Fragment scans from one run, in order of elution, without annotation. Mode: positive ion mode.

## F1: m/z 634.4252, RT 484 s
[87.047 0.24], [103.044 0.46],
[108.091 0.40], [115.080 0.30],
[117.096 1.00], [131.074 0.23],
[157.110 0.35], [157.124 0.40],
[161.083 0.33], [175.139 0.76],
[233.175 0.48], [313.195 0.29],
[331.209 0.27], [371.240 0.25],
[375.197 0.44], [433.243 0.26],
[447.293 0.30], [491.281 0.61],
[549.327 0.51], [605.410 0.46],
[607.367 0.58], [631.417 0.33]

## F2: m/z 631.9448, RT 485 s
[99.086 0.27], [103.043 0.69],
[115.083 0.46], [117.095 1.00],
[118.097 0.17], [133.090 0.23],
[157.106 0.30], [157.128 0.20],
[161.083 0.25], [175.137 0.73],
[177.123 0.15], [233.180 0.18],
[331.214 0.19], [357.202 0.15],
[375.204 0.15], [433.241 0.30],
[491.280 0.26], [492.288 0.20],
[549.324 0.35], [605.409 0.21],
[607.365 0.24], [629.442 0.20]

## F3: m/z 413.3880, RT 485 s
[105.074 0.04], [121.104 0.04],
[149.101 1.00], [150.104 0.14],
[151.080 0.12], [174.109 0.07],
[175.112 0.05], [189.093 0.03],
[189.132 0.44], [190.135 0.11]

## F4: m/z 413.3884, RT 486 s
[149.101 1.00], [150.105 0.06],
[151.080 0.07], [152.081 0.04],
[174.110 0.04], [189.131 0.49],
[190.136 0.10], [203.150 0.06],
[205.126 0.04]

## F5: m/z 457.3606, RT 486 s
[121.104 0.07], [133.105 0.05],
[149.099 0.07], [153.131 0.06],
[162.026 0.20], [165.095 1.00],
[166.098 0.12], [177.097 0.06],
[188.154 0.06], [201.132 0.05],
[205.127 0.10]

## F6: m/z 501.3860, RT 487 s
[197.082 0.05], [498.316 0.05],
[498.360 0.08], [499.357 0.14],
[501.380 1.00]

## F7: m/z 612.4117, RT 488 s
[115.078 0.28], [117.059 0.44],
[117.093 0.46], [118.097 0.27],
[157.126 0.40], [163.159 0.30],
[175.137 0.52], [186.128 0.31],
[261.223 0.27], [277.218 0.34],
[279.235 1.00], [389.212 0.31],
[389.258 0.41], [447.263 0.43],
[505.301 0.37], [506.305 0.30],
[563.347 0.38], [609.351 0.41]

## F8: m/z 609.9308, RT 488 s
[87.049 0.24], [117.059 0.24],
[117.097 1.00], [157.106 0.25],
[175.137 0.64], [186.124 0.36],
[255.162 0.26], [279.232 0.46],
[331.174 0.26], [389.221 0.67],
[447.254 0.38], [505.308 0.26],
[563.352 0.24], [583.397 0.39],
[583.890 0.23], [607.385 0.37],
[607.450 0.26], [608.059 0.22]

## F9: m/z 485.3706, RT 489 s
[187.078 0.03], [321.279 1.00],
[322.283 0.16], [482.267 0.05],
[482.374 0.09], [483.379 0.37]

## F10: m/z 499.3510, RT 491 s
[155.016 0.12], [481.329 0.35],
[496.350 0.11], [497.362 1.00]

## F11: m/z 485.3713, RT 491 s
[321.279 0.32], [322.281 0.06],
[482.261 0.06], [482.371 0.06],
[483.383 1.00]

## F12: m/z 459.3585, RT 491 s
[107.089 0.07], [109.105 0.06],
[119.088 0.05], [121.104 0.08],
[123.121 0.05], [135.122 0.06],
[137.102 0.05], [149.100 0.09],
[149.138 0.06], [163.120 0.06],
[165.095 1.00], [166.098 0.07],
[175.118 0.05], [177.095 0.13],
[179.110 0.06], [191.112 0.06],
[203.109 0.07], [205.125 0.11],
[231.143 0.08], [441.341 0.06],
[457.293 0.05], [457.351 0.31]

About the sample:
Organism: Mus musculus
Instrument: impact
Sample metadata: material: feces; treatment: Trypanosoma cruzi infection (CL+Luc); method: LC-MS C18 positive ESI, maXis Impact; infection phase: post; extract: 50% methanol; time: day 7 post-infection; latitude and longitude as deposited: 32.84 N, 117.26 W; health: Chagas disease (infected)
